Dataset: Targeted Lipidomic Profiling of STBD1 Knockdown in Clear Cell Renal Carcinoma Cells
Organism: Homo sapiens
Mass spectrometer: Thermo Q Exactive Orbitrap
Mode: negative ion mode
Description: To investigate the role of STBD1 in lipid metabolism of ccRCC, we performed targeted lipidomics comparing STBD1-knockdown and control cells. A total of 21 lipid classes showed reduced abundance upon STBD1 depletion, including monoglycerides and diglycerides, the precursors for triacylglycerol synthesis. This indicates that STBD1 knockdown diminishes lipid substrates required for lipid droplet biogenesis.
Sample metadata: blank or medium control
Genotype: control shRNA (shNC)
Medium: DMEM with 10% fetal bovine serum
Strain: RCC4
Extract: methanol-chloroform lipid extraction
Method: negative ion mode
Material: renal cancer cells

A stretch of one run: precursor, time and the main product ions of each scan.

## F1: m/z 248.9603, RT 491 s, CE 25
112.9844; 100

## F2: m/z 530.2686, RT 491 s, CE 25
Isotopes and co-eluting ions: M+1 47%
116.9270; 100 / 115.9197; 100 / 99.9241; 86 / 161.8941; 59 / 254.0233; 42 / 186.7999; 41 / 165.1503; 38

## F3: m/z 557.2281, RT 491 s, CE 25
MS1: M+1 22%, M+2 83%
525.2393; 100 / 156.8943; 36 / 155.8863; 14 / 211.9512; 13 / 82.0862; 12 / 356.6875; 10

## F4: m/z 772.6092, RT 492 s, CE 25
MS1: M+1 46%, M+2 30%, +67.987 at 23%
722.6171; 100 / 168.0424; 18 / 78.9570; 5

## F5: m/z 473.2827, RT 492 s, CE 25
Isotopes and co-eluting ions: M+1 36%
473.2823; 100 / 97.4756; 5 / 310.5583; 2 / 359.0913; 2 / 254.7016; 2 / 230.6285; 1 / 132.4234; 1 / 80.3838; 1 / 261.0239; 1

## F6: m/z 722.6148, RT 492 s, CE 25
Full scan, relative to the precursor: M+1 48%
722.6167; 100 / 168.0423; 32 / 78.9576; 11 / 696.9444; 1

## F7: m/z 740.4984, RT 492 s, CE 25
288.2926; 100 / 241.2173; 41 / 255.2330; 23 / 227.2012; 23 / 690.5057; 13 / 152.9950; 9 / 688.5504; 5 / 469.2562; 4 / 451.2451; 4 / 171.0046; 3 / 288.2601; 3 / 429.7489; 2 / 187.2104; 2 / 90.1278; 2

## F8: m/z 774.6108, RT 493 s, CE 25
722.6160; 100 / 282.2523; 58 / 281.2488; 57 / 724.6272; 28 / 168.0426; 24 / 152.9950; 8 / 593.1537; 6 / 132.0374; 5 / 631.1398; 5 / 307.2659; 4

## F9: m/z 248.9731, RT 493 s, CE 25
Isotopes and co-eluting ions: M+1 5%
248.9732; 100 / 112.9843; 1

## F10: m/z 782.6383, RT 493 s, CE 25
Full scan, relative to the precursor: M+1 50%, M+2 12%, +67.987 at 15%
722.6166; 100 / 168.0423; 18 / 78.9576; 5

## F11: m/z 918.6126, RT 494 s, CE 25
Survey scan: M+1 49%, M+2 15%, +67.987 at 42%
112.9844; 100 / 722.6164; 9 / 180.9719; 8

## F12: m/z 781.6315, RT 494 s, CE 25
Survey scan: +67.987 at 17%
721.6105; 100 / 168.0423; 19 / 78.9571; 6
